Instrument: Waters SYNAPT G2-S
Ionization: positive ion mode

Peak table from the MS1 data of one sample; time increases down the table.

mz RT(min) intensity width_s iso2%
334.186 10.23 2.9e4 12 -
146.118 10.23 2.6e4 21 -
110.072 10.23 2.0e4 25 -
156.077 10.23 1.2e4 25 -
156.962 10.23 1.6e3 25 -
663.452 10.23 1.4e3 28 -
244.076 10.23 1.3e3 17 -
145.097 10.23 1.1e3 76 -
226.144 10.23 1.1e3 153 -
205.034 10.23 1.0e3 25 -
217.129 10.31 1.6e3 13 -
209.165 10.31 1.2e3 56 -
123.056 10.31 1.1e3 116 -
288.228 10.31 9.3e2 13 -
332.170 10.37 7.2e3 16 -
176.128 10.37 2.0e3 20 -
160.902 10.37 1.2e3 23 -
837.234 10.37 1.1e3 126 -
290.160 10.45 9.3e4 15 2
288.144 10.45 1.9e3 16 -
231.085 10.45 1.5e3 12 -
160.134 10.51 1.5e5 16 -
101.060 10.51 1.4e4 16 -
144.928 10.51 3.6e3 28 -
252.144 10.51 3.2e3 20 -
233.149 10.51 2.2e3 20 -
234.917 10.51 1.3e3 20 -
276.144 10.57 4.6e4 15 -
128.954 10.57 1.4e4 25 -
274.910 10.57 2.5e3 20 -
340.882 10.57 2.5e3 20 -
380.873 10.57 1.6e3 15 -
446.846 10.57 1.5e3 15 -
273.167 10.57 1.5e3 37 -
316.920 10.57 1.3e3 20 -
331.207 10.57 1.3e3 45 -
258.110 10.64 4.3e5 17 1
280.092 10.64 2.7e5 17 1
104.108 10.64 2.2e5 17 -
221.019 10.64 8.7e4 17 -
184.074 10.64 1.7e4 17 -
342.113 10.64 6.7e3 17 -
198.975 10.64 4.4e3 17 -
236.992 10.64 3.8e3 17 -
125.000 10.64 3.5e3 13 -
217.104 10.64 3.1e3 48 -
336.088 10.64 1.4e3 17 -
365.105 10.70 2.8e5 17 3
296.066 10.70 2.0e4 20 -
267.045 10.70 1.5e4 17 -
145.050 10.70 1.1e4 17 -
381.078 10.70 9.4e3 21 -
325.113 10.70 8.5e3 17 -
163.060 10.70 6.5e3 17 -
289.027 10.70 4.4e3 17 -
707.218 10.70 3.0e3 17 -
245.063 10.70 2.8e3 17 -
127.039 10.70 2.6e3 21 -
147.003 10.70 2.5e3 17 -
342.138 10.70 2.3e3 17 -
360.149 10.70 1.9e3 17 -
324.129 10.70 1.5e3 17 -
261.130 10.70 1.2e3 37 -
364.121 10.70 1.0e3 20 -
485.127 10.78 1.8e3 21 -
413.264 10.78 1.1e3 56 -
129.103 10.78 1.1e3 25 -
320.169 10.78 1.0e3 25 -
306.154 10.84 1.9e4 13 -
164.921 10.84 6.8e3 12 -
369.212 10.84 4.9e3 17 -
206.152 10.84 3.3e3 98 -
751.228 10.84 9.6e2 96 -
357.213 10.92 4.2e3 24 -
180.895 10.92 1.7e3 15 -
322.826 10.92 1.2e3 15 -
261.144 11.04 7.0e4 15 -
688.197 11.04 1.4e3 230 -
310.177 11.04 1.3e3 37 -
348.070 11.12 1.3e4 13 -
136.062 11.12 4.8e3 16 -
722.504 11.17 9.6e2 48 -
478.106 11.25 1.9e3 13 -
401.213 11.25 1.4e3 20 -
198.089 11.31 1.9e3 12 -
763.215 11.31 1.1e3 174 -
586.174 11.59 3.2e3 16 -
427.094 11.86 4.2e3 16 -
298.052 11.86 4.0e3 12 -
665.172 11.92 1.8e3 16 -
312.166 12.06 1.3e3 28 -
181.170 12.06 1.1e3 146 -
663.451 12.25 1.3e3 98 -
536.161 12.25 9.8e2 36 -
527.156 12.39 3.4e4 20 -
543.130 12.39 3.4e4 20 12
325.112 12.39 2.2e4 17 -
145.050 12.39 7.4e3 17 -
163.060 12.39 6.2e3 25 -
297.022 12.39 4.8e3 25 23
